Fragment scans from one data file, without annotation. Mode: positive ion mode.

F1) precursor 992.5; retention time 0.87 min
large: m/z 976.2; 975.4; 974.5; 973.6; 972.9; 972.3; 971.2; 970.4; 962.4; 955.6; 947.5
medium: m/z 977.8; 977.1; 971.7; 969.6; 963.6; 954.9; 952.7; 949.5; 944.6; 920.0; 808.5

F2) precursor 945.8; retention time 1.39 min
large: m/z 928.3; 927.4; 926.4; 922.4
medium: m/z 929.9; 929.3; 924.9; 924.2; 923.3; 921.3; 919.9; 918.4; 917.5; 914.7; 912.8; 911.1; 910.5; 900.3; 898.5; 886.1; 883.3; 855.3

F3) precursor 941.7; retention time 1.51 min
large: m/z 925.9; 924.7; 923.3; 922.3; 921.0; 919.1; 918.1; 916.5; 914.8; 913.0; 902.2; 896.8; 893.8; 884.2
medium: m/z 928.9; 928.3; 926.9; 920.5; 912.2; 904.0; 892.0; 872.8

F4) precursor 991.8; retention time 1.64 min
large: m/z 976.3; 975.5; 974.3; 973.4; 972.5; 970.4; 969.6; 968.8; 968.2; 963.7; 962.6; 961.3; 960.7; 960.0; 957.8; 952.1; 948.3; 947.6; 944.2; 937.6
medium: m/z 971.8; 955.0

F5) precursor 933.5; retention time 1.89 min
large: m/z 918.6; 916.5; 915.6; 914.7; 913.8; 909.2; 905.7; 905.0; 895.5; 888.4; 885.8
medium: m/z 919.4; 917.1; 912.2; 906.4; 900.0; 896.5; 893.0; 891.5; 877.4; 844.6; 769.8

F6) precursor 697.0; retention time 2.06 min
large: m/z 679.2; 678.2; 311.3
medium: m/z 684.1; 682.8; 680.3; 677.2; 669.6; 668.4; 667.5; 666.8; 661.0; 660.0; 658.0; 654.4; 653.4; 650.6; 650.0; 639.2; 638.4; 568.2; 527.1

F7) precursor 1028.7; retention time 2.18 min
large: m/z 1012.0; 1010.6; 1009.8; 1009.3; 1008.7; 1007.2; 1000.7
medium: m/z 1015.7; 1012.9; 1003.9; 1001.5; 995.0; 992.7; 989.3; 987.7; 984.0; 980.9; 969.3; 953.1; 947.8; 932.3; 894.6

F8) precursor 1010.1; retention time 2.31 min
large: m/z 995.3; 994.2; 992.8; 992.2; 991.4; 990.8; 990.3; 989.6; 988.8; 987.5; 986.8; 986.1; 983.6; 980.7; 978.5; 976.6; 972.4; 964.9; 950.5
medium: m/z 974.5; 960.0; 938.0

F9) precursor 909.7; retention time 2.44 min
large: m/z 892.4; 891.5; 890.5; 889.5; 888.7; 886.7; 885.5; 884.3; 883.3; 881.0; 879.5; 872.8; 858.8; 851.6; 839.0; 782.3
medium: m/z 895.7; 894.6; 893.3; 876.7; 835.7; 806.7

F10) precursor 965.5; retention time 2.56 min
large: m/z 950.2; 949.5; 948.3; 947.4; 946.6; 946.0; 945.2; 943.2; 942.6; 942.1; 940.9; 938.0; 937.1
medium: m/z 948.9; 939.5; 933.7; 930.9; 928.9; 928.2; 922.8; 909.6; 905.5

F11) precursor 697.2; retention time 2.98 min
large: m/z 680.3; 679.3; 678.3; 653.4; 311.3
medium: m/z 685.0; 684.4; 682.8; 681.8; 680.9; 677.3; 669.8; 668.6; 666.9; 661.7; 659.8; 654.2; 652.6; 651.2; 650.4; 638.4; 359.1

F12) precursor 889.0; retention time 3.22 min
large: m/z 872.5; 871.5; 870.6; 869.8; 868.9; 866.0; 864.0; 863.4; 858.2; 855.6; 829.4
medium: m/z 875.2; 873.7; 873.1; 860.5; 853.7; 851.2; 843.6; 831.2; 822.1; 814.6; 805.3

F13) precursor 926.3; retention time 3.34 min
large: m/z 910.4; 909.6; 908.5; 907.6; 906.9; 905.8
medium: m/z 913.7; 912.2; 906.3; 904.3; 902.8; 900.1; 899.2; 888.6; 886.0; 881.7; 880.6; 877.5; 871.5; 868.4; 811.9; 808.6

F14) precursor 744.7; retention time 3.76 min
large: m/z 701.4; 603.4; 406.3
medium: m/z 731.3; 730.7; 727.5; 726.3; 725.3; 714.7; 707.5; 702.3; 697.8; 685.4; 684.4; 622.0; 615.3; 602.4; 489.4; 407.3; 390.3
small: m/z 683.4; 374.3

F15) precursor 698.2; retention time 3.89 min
large: m/z 360.2
medium: m/z 681.3; 680.4; 679.4; 678.6; 675.5; 653.3; 647.2; 639.4; 551.5; 425.3; 311.3
small: m/z 684.0; 682.8; 682.2; 677.6; 661.1; 655.3; 654.5; 652.1; 638.5; 312.3

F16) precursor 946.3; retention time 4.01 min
large: m/z 930.0; 928.7; 928.0; 927.4; 926.8; 926.1; 925.2; 923.3; 921.9; 921.2; 914.1; 912.6; 908.9; 903.4; 900.4; 897.1; 808.5
medium: m/z 924.4; 920.4; 918.2; 899.1; 887.3

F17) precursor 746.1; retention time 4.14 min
large: m/z 703.3; 604.5; 489.3
medium: m/z 729.2; 728.4; 727.4; 726.6; 718.9; 709.3; 702.4; 701.3; 699.5; 686.3; 605.5; 603.5; 573.5; 490.4; 481.2; 463.2; 408.3; 407.2; 386.2

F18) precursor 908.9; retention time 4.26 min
large: m/z 891.4; 890.6; 890.0; 889.3; 888.5; 885.9; 881.9; 860.1; 782.5
medium: m/z 892.3; 887.6; 884.8; 884.1; 881.4; 880.7; 879.1; 861.8; 840.2; 835.4; 828.1; 649.5; 625.4

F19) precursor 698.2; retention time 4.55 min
large: m/z 360.2
medium: m/z 681.3; 680.3; 679.5; 678.8; 551.5; 425.3; 312.3; 311.2
small: m/z 684.9; 682.6; 681.9; 670.5; 653.4; 652.7; 652.0; 639.3; 638.4; 472.5; 453.4; 439.4; 361.1

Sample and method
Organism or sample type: Homo sapiens
Acquired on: LTQ FT
Run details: material: A549 epithelial cells; treatment: phage; time: 24 hours; method: nanoDESI scan range 600-1200 m/z
Project: A549 Epithelial cell Bacteria Interaction NanoDESI-MS/MS
